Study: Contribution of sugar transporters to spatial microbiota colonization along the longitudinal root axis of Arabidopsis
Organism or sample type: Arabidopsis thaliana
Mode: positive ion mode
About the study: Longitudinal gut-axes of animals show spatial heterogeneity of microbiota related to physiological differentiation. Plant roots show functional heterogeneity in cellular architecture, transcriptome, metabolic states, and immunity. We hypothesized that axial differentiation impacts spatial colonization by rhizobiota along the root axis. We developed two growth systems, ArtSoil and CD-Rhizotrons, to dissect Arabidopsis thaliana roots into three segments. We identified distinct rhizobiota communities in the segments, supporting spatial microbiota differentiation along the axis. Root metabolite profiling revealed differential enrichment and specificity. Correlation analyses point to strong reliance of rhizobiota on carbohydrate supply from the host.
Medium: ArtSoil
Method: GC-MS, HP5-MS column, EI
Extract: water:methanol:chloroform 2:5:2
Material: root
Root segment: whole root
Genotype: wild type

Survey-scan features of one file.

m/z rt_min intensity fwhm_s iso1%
295.083 13.25 1.5e4 2 26
279.051 13.25 6.0e3 2 -
305.141 13.27 5.8e3 2 -
394.185 13.29 8.1e3 2 42
217.073 13.29 2.5e4 2 20
205.108 13.29 1.4e4 2 -
117.037 13.29 8.0e3 2 -
189.077 13.29 5.3e3 2 -
333.139 13.29 4.6e3 2 -
319.155 13.29 4.1e3 2 28
133.036 13.29 3.5e3 4 -
101.041 13.30 5.7e3 3 -
117.070 13.30 1.2e4 2 -
116.064 13.30 5.4e3 2 -
292.137 13.31 3.6e3 3 -
243.123 13.32 3.7e3 2 -
257.103 13.32 3.4e3 2 -
259.119 13.36 1.2e4 3 25
69.031 13.36 6.6e3 4 -
159.083 13.36 6.3e3 2 16
203.093 13.36 4.1e3 3 -
129.072 13.36 1.8e4 4 -
349.169 13.36 1.1e4 3 32
231.120 13.37 4.2e3 2 -
100.021 13.37 1.0e4 2 -
188.093 13.37 8.6e3 2 -
84.029 13.37 3.8e3 1 -
100.057 13.38 2.7e4 2 -
341.130 13.38 1.4e4 1 36
186.100 13.38 1.2e4 2 -
130.061 13.38 5.3e3 2 -
270.129 13.38 4.7e3 2 -
198.053 13.38 3.8e3 2 -
153.091 13.38 3.8e3 2 -
189.085 13.38 2.1e4 1 21
99.037 13.38 6.4e3 2 -
73.124 13.38 1.4e4 1 -
143.053 13.38 8.5e3 2 -
127.029 13.38 3.8e3 15 -
307.158 13.39 1.8e4 2 34
319.156 13.39 1.5e4 2 31
157.068 13.39 1.0e4 2 -
191.091 13.39 9.8e3 3 21
393.178 13.39 8.8e3 2 -
129.036 13.39 8.5e3 1 -
511.224 13.39 7.9e3 2 45
277.148 13.39 5.2e3 2 27
229.106 13.39 4.7e3 2 -
430.186 13.39 3.4e3 2 -
205.108 13.39 3.0e4 2 18
394.185 13.39 1.9e4 2 41
103.057 13.39 1.7e4 2 12
117.038 13.39 1.7e4 2 11
133.047 13.39 9.4e3 3 -
305.139 13.39 7.2e3 2 -
257.104 13.39 5.3e3 2 -
347.154 13.39 5.2e3 3 27
306.147 13.39 4.9e3 2 -
204.098 13.39 4.1e3 2 -
232.098 13.39 4.0e3 1 -
331.124 13.39 3.5e3 2 -
421.173 13.40 4.6e3 2 -
207.034 13.40 5.4e3 3 -
101.042 13.40 5.9e3 1 -
315.104 13.41 1.5e4 2 27
445.150 13.41 1.2e4 2 36
370.123 13.41 8.7e3 2 30
387.144 13.41 5.2e3 2 31
341.086 13.41 4.8e3 1 -
373.094 13.41 3.9e3 2 31
314.096 13.41 3.6e3 2 -
211.003 13.41 7.0e3 2 -
392.176 13.43 1.4e4 2 -
146.088 13.43 1.1e4 2 -
303.148 13.43 1.1e4 1 -
248.143 13.43 6.7e3 1 -
276.118 13.43 5.4e3 1 31
246.289 13.43 3.8e3 1 -
83.060 13.44 3.5e4 2 -
272.137 13.44 2.6e4 1 -
132.033 13.44 2.5e4 1 -
140.062 13.44 2.4e4 2 -
115.045 13.44 2.4e4 1 -
76.028 13.44 2.3e4 2 -
112.058 13.44 2.3e4 2 -
227.139 13.44 2.3e4 1 -
72.039 13.44 2.2e4 2 -
84.044 13.44 2.0e4 2 -
61.011 13.44 1.9e4 2 -
205.112 13.44 1.9e4 1 -
216.091 13.44 1.7e4 2 -
77.024 13.44 1.6e4 3 -
172.070 13.44 1.6e4 1 -
126.073 13.44 1.4e4 1 -
132.073 13.44 1.4e4 1 -
228.129 13.44 1.2e4 1 -
101.058 13.44 1.0e4 1 -
98.043 13.44 1.0e4 1 -
90.073 13.44 9.6e3 2 -
167.064 13.44 9.6e3 2 -
213.090 13.44 9.3e3 1 -
274.145 13.44 9.2e3 2 -
86.044 13.44 9.1e3 2 -
211.109 13.44 9.0e3 1 -
60.029 13.44 7.3e3 2 -
202.106 13.44 7.2e3 2 -
275.133 13.44 7.0e3 2 -
214.083 13.44 6.8e3 1 -
162.112 13.44 6.6e3 1 -
160.076 13.44 5.9e3 1 -
102.046 13.44 4.8e3 2 -
200.090 13.44 4.7e3 2 -
186.075 13.44 4.6e3 2 -
118.046 13.44 4.3e3 2 -
154.076 13.44 4.2e3 2 -
329.154 13.44 3.5e3 1 -
174.104 13.44 9.5e3 2 -
141.063 13.44 7.7e3 1 -
85.046 13.44 7.7e3 2 -
308.959 13.44 3.9e3 2 -
87.052 13.44 3.8e3 2 -
190.088 13.44 5.0e3 1 -
70.024 13.44 4.3e3 2 -
221.086 13.45 2.5e4 2 21
89.042 13.45 1.3e4 3 12
103.017 13.45 6.5e3 2 -
119.033 13.45 5.8e3 2 -
317.144 13.45 2.3e4 1 -
163.064 13.45 2.1e4 1 -
318.149 13.45 2.1e4 1 -
113.043 13.45 2.0e4 1 -
234.097 13.45 1.9e4 1 20
331.150 13.45 1.7e4 1 -
150.052 13.45 1.7e4 2 -
189.082 13.45 1.5e4 1 -
103.057 13.45 1.5e4 2 -
159.069 13.45 1.4e4 1 -
215.092 13.45 1.2e4 2 -
151.038 13.45 1.2e4 2 -
99.028 13.45 9.4e3 1 -
177.075 13.45 9.1e3 1 18
207.036 13.45 8.7e3 2 -
270.111 13.45 6.6e3 1 -
118.999 13.45 6.2e3 1 -
69.030 13.45 5.8e3 2 -
361.164 13.45 5.4e3 2 -
308.141 13.45 4.8e3 2 -
333.152 13.45 3.8e3 1 -
143.053 13.45 3.5e4 1 -
345.140 13.45 2.4e4 1 34
435.189 13.45 1.4e4 1 37
319.140 13.45 1.4e4 1 31
255.089 13.45 1.4e4 1 -
291.127 13.45 1.3e4 1 -
271.118 13.45 1.2e4 1 -
360.162 13.45 1.1e4 1 -
81.035 13.45 1.1e4 1 -
111.034 13.45 7.6e3 1 -
332.158 13.45 7.1e3 1 -
127.025 13.45 6.1e3 2 -
242.115 13.45 5.1e3 1 -
91.057 13.45 5.0e3 3 -
105.031 13.45 4.8e3 1 -
109.033 13.45 4.0e3 1 -
379.165 13.45 3.6e3 1 -
253.018 13.46 4.8e3 2 -
309.136 13.46 7.4e3 2 31
105.034 13.47 3.9e3 5 -
217.103 13.49 3.4e4 1 24
333.138 13.49 8.5e3 2 34
307.156 13.49 5.6e3 2 28
277.147 13.49 3.9e3 2 -
205.106 13.50 4.5e3 2 -
331.126 13.50 3.4e3 2 31
245.107 13.50 3.9e3 2 -
349.134 13.51 6.0e3 1 31
257.106 13.55 6.0e3 2 -
217.101 13.55 2.9e4 1 22
191.089 13.55 4.1e3 2 -
251.093 13.56 2.6e4 1 26
317.161 13.56 2.4e4 2 28
221.067 13.56 2.4e4 1 18
103.018 13.56 2.0e4 1 -
201.131 13.56 1.2e4 2 18
204.100 13.56 8.1e3 2 -
140.031 13.56 7.7e3 1 -
104.026 13.56 7.4e3 1 -
152.084 13.56 7.4e3 2 -
310.106 13.56 7.3e3 1 -
103.054 13.56 6.7e3 3 -
135.030 13.56 5.4e3 2 -
189.084 13.56 4.8e3 2 -
193.069 13.56 4.8e3 2 -
91.055 13.56 4.1e3 2 -
67.054 13.56 4.0e3 2 -
111.081 13.56 3.8e3 2 -
124.089 13.56 3.7e3 1 -
81.070 13.56 3.6e3 2 -
117.037 13.56 9.3e3 2 -
83.083 13.56 6.1e3 1 12
171.081 13.56 4.3e3 2 -
157.071 13.56 4.2e3 2 -
150.049 13.56 4.2e3 3 -
117.069 13.56 6.8e3 2 -
247.118 13.56 6.2e3 2 24
292.136 13.57 1.1e4 2 30
356.118 13.57 3.5e3 2 -
299.074 13.57 1.5e4 2 25
172.097 13.57 3.6e3 2 -
217.083 13.61 1.7e4 3 -
276.092 13.61 1.0e4 2 -
147.173 13.61 4.2e3 3 -
117.039 13.65 4.1e3 6 -
204.100 13.67 7.5e3 2 -
128.089 13.72 8.8e3 2 -
335.207 13.72 5.2e3 2 -
334.206 13.72 1.3e4 2 -
244.155 13.72 8.5e3 2 -
392.175 13.72 7.6e3 3 31
302.125 13.72 6.3e3 3 31
172.113 13.72 5.6e3 2 -
258.133 13.72 4.0e3 2 -
186.095 13.72 3.4e3 2 22
189.079 13.74 6.2e3 3 22
255.122 13.74 3.5e3 2 -
372.162 13.75 4.4e3 2 32
281.053 13.77 2.7e4 2 28
400.988 13.77 2.4e4 2 38
207.034 13.77 2.2e4 2 21
267.002 13.77 1.3e4 2 27
458.976 13.77 1.1e4 2 50
475.008 13.77 1.1e4 1 44
324.990 13.77 9.5e3 2 -
295.104 13.77 6.6e3 2 32
326.977 13.77 5.8e3 2 -
133.043 13.77 5.0e3 2 -
415.043 13.77 4.2e3 2 -
265.027 13.77 3.8e3 2 -
325.990 13.77 3.4e3 2 -
413.060 13.77 3.4e3 2 42
384.960 13.77 3.7e3 1 -
299.073 13.80 5.5e3 2 24
218.088 13.80 5.2e3 6 -
357.115 13.80 4.6e3 1 30
217.079 13.81 2.4e4 12 -
189.078 13.85 8.3e3 4 -
218.099 13.85 8.4e3 1 -
117.037 13.85 4.7e3 2 -
157.112 13.87 4.8e3 1 19
292.135 13.87 1.1e4 2 33
117.070 13.87 9.9e3 2 -
130.069 13.88 5.5e3 2 -
133.015 13.88 3.4e4 2 -
129.073 13.88 3.3e4 2 -
285.062 13.88 2.9e4 2 25
133.046 13.88 2.9e4 2 -
67.018 13.88 2.8e4 2 9
231.090 13.88 2.6e4 2 27
303.126 13.88 2.3e4 2 31
143.052 13.88 2.0e4 2 12
229.108 13.88 1.9e4 2 23
301.093 13.88 1.7e4 2 25
185.059 13.88 1.5e4 2 -
319.155 13.88 1.4e4 2 30
213.033 13.88 1.3e4 2 17
207.034 13.88 1.2e4 2 22
437.172 13.88 1.1e4 2 35
150.051 13.88 1.1e4 2 -
163.097 13.88 1.1e4 2 -
72.039 13.88 1.1e4 2 -
215.066 13.88 9.9e3 2 24
99.027 13.88 9.4e3 2 -
245.102 13.88 8.1e3 2 -
115.057 13.88 7.9e3 2 -
331.118 13.88 7.9e3 1 35
151.041 13.88 7.5e3 2 17
141.038 13.88 7.5e3 2 -
421.172 13.88 6.6e3 2 36
111.009 13.88 6.3e3 2 -
157.061 13.88 6.2e3 2 -
171.014 13.88 4.9e3 2 -
134.035 13.88 4.7e3 2 -
205.055 13.88 4.5e3 2 -
169.037 13.88 4.2e3 2 -
191.004 13.88 3.6e3 3 -
345.138 13.88 3.5e3 3 -
131.036 13.89 3.2e4 2 18
117.033 13.89 6.9e3 2 -
287.049 13.89 6.2e3 2 23
61.011 13.89 5.0e3 4 12
134.046 13.89 4.9e3 3 -
134.014 13.89 4.8e3 2 -
139.003 13.89 4.5e3 2 -
190.083 13.89 4.4e3 2 -
97.047 13.89 4.1e3 2 -
244.096 13.89 3.9e3 2 -
116.043 13.89 3.9e3 2 -
201.062 13.89 4.4e3 2 -
237.099 13.89 4.1e3 1 27
105.033 13.90 9.5e3 2 10
285.225 13.96 3.0e4 2 23
129.038 13.96 1.8e4 2 -
204.100 13.96 1.1e4 2 -
258.224 13.96 7.4e3 2 18
145.067 13.96 3.9e3 2 -
174.113 13.97 4.1e3 2 -
217.096 13.97 3.0e4 1 -
191.092 13.97 6.6e3 5 -
118.074 13.98 3.8e3 3 -
218.108 13.98 9.8e3 1 -
131.040 13.98 8.2e3 2 -
129.068 13.99 4.8e3 2 -
189.080 13.99 4.9e3 4 -
143.054 13.99 4.7e3 4 -
133.015 13.99 3.9e3 2 -
333.139 13.99 2.5e4 2 28
292.135 13.99 2.3e4 2 30
117.072 13.99 1.8e4 2 -
305.142 13.99 7.5e3 3 -
219.113 13.99 5.7e3 1 -
277.148 13.99 3.5e3 2 -
147.174 14.02 4.5e3 4 -
217.081 14.02 1.9e4 6 -
218.095 14.03 4.2e3 3 -
127.027 14.03 3.4e3 14 -
173.066 14.07 7.8e3 2 -
172.098 14.07 5.1e3 2 -
316.105 14.07 1.7e4 2 24
89.042 14.07 6.8e3 3 12
66.022 14.08 4.8e3 2 -
214.108 14.12 3.8e3 2 -
146.078 14.14 1.1e4 3 -
379.180 14.14 1.0e4 2 37
229.101 14.15 3.9e3 2 -
231.089 14.15 3.2e4 2 -
131.038 14.15 2.3e4 3 18
176.040 14.15 1.2e4 2 -
113.042 14.15 1.1e4 2 -
172.096 14.15 9.0e3 2 -
230.094 14.15 7.0e3 2 -
61.012 14.15 6.8e3 2 -
150.052 14.15 4.9e3 3 -
319.122 14.15 4.1e3 1 -
127.033 14.15 3.9e3 2 -
91.053 14.15 3.8e3 3 -
256.086 14.15 3.7e3 2 -
102.039 14.15 3.6e3 2 -
149.054 14.16 3.5e4 3 -
117.038 14.16 2.5e4 2 12
158.048 14.16 2.3e4 2 -
133.016 14.16 2.0e4 2 -
143.054 14.16 1.8e4 3 17
189.079 14.16 1.4e4 2 -
101.042 14.16 1.4e4 2 -
191.092 14.16 1.3e4 3 -
204.100 14.16 1.2e4 3 -
130.047 14.16 1.1e4 2 -
159.047 14.16 9.8e3 1 -
232.088 14.16 8.4e3 2 -
288.112 14.16 8.4e3 2 -
163.065 14.16 7.4e3 2 -
214.099 14.16 6.9e3 2 -
258.090 14.16 6.3e3 2 -
156.061 14.16 5.7e3 2 -
244.117 14.16 5.6e3 1 -
272.113 14.16 5.6e3 2 -
200.075 14.16 5.5e3 2 -
422.150 14.16 5.3e3 2 35
99.028 14.16 5.2e3 2 -
116.053 14.16 5.1e3 1 -
145.067 14.16 5.0e3 2 -
406.157 14.16 4.9e3 2 37
188.093 14.16 4.8e3 4 -
378.161 14.16 4.8e3 2 -
332.110 14.16 4.3e3 1 -
190.082 14.16 4.3e3 2 -
233.094 14.16 4.0e3 1 -
234.098 14.16 3.9e3 2 -
151.040 14.16 3.6e3 2 -
85.043 14.16 3.5e3 3 -
133.063 14.16 3.6e4 2 -
103.057 14.16 1.4e4 2 13
264.110 14.16 8.8e3 2 24
205.107 14.16 7.3e3 3 -
72.039 14.16 6.5e3 2 -
261.122 14.16 4.8e3 2 -
215.101 14.16 3.8e3 1 -
361.170 14.16 3.9e3 2 -
275.115 14.20 4.0e3 2 -
308.168 14.20 4.9e3 2 26
335.154 14.22 1.9e4 2 33
347.152 14.22 8.4e3 2 30
133.038 14.22 8.3e3 3 -
317.143 14.22 7.0e3 2 33
163.097 14.22 6.9e3 2 -
435.191 14.22 5.2e3 2 45
319.134 14.22 3.5e3 7 -
129.072 14.23 1.8e4 4 -
243.124 14.23 1.6e4 2 28
257.104 14.23 1.4e4 2 27
